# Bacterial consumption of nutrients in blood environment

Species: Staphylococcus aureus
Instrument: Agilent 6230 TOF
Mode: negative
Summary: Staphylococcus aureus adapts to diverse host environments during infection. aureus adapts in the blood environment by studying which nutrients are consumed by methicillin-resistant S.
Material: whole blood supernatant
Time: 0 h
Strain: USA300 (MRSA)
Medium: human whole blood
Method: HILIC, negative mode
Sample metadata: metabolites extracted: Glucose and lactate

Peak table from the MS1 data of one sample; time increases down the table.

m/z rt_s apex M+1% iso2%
423.328 59 3.1e4 - -
643.366 59 3.0e4 - -
585.417 59 3.0e4 - -
587.429 59 3.0e4 - -
551.457 59 2.9e4 - -
578.482 59 2.9e4 - -
605.434 59 2.9e4 - -
697.393 59 2.8e4 - -
627.426 59 2.8e4 - -
513.367 59 2.7e4 - -
469.325 59 2.6e4 - -
512.383 59 2.6e4 - -
213.783 59 2.6e4 - -
583.405 59 2.5e4 - -
128.948 59 2.4e4 - -
518.386 59 2.4e4 - -
699.403 59 2.3e4 - -
203.998 59 2.2e4 - -
602.414 59 2.0e4 - -
695.392 59 2.0e4 - -
667.386 59 2.0e4 - -
665.386 59 1.8e4 - -
215.779 59 1.8e4 - -
269.979 59 1.8e4 - -
534.380 59 1.7e4 - -
261.728 59 1.2e4 - -
553.285 60 4.1e4 37 -
200.959 60 4.0e4 - -
447.192 60 3.8e4 - -
198.960 60 3.8e4 - -
243.909 60 3.6e4 - -
257.731 60 3.5e4 - -
259.729 60 3.5e4 - -
691.406 60 3.4e4 40 -
401.149 60 3.4e4 - -
551.324 60 3.3e4 - -
613.329 60 3.2e4 - -
204.790 60 3.1e4 - -
419.164 60 2.8e4 - -
212.928 60 2.8e4 - -
429.267 60 2.6e4 - -
417.165 60 2.5e4 - -
469.192 60 2.4e4 - -
518.272 60 2.3e4 - -
236.888 60 2.3e4 - -
240.881 60 2.2e4 - -
301.681 60 2.2e4 - -
283.922 60 2.2e4 - -
612.436 60 2.2e4 - -
273.990 60 2.0e4 - -
498.312 60 1.9e4 - -
663.397 60 1.9e4 - -
496.311 60 1.8e4 - -
235.987 60 1.7e4 - -
446.331 60 1.7e4 - -
258.874 60 1.5e4 - -
305.677 60 1.4e4 - -
255.734 60 1.3e4 - -
241.910 61 3.4e4 - -
250.737 61 2.5e4 - -
182.820 61 2.1e4 - -
180.892 62 1.8e4 - -
484.336 63 3.7e4 - -
687.385 63 2.1e4 - -
226.760 63 2.1e4 - -
421.165 63 1.9e4 - -
211.794 63 1.6e4 - -
549.444 64 4.1e4 - -
479.327 64 4.1e4 - -
495.395 64 4.0e4 - -
559.393 64 3.5e4 - -
439.340 64 3.3e4 - -
471.306 64 3.1e4 - -
502.329 64 3.0e4 - -
437.326 64 3.0e4 - -
563.420 64 3.0e4 - -
391.280 64 2.9e4 - -
523.425 64 2.8e4 - -
133.950 64 2.6e4 - -
425.238 64 2.6e4 - -
500.317 64 2.6e4 - -
561.404 64 2.5e4 - -
273.000 64 2.0e4 - -
405.143 64 1.8e4 - -
270.736 64 1.6e4 - -
159.100 65 3.7e4 - -
393.143 65 3.4e4 - -
194.932 65 3.3e4 - -
273.986 65 3.1e4 - -
407.155 65 2.6e4 - -
248.039 65 2.5e4 - -
353.223 65 2.4e4 - -
335.226 65 2.1e4 - -
367.180 66 4.0e4 - -
150.980 66 4.0e4 - -
267.119 66 3.8e4 - -
310.025 66 2.9e4 - -
176.040 66 2.0e4 - -
211.047 67 4.2e4 - -
182.928 67 2.6e4 - -
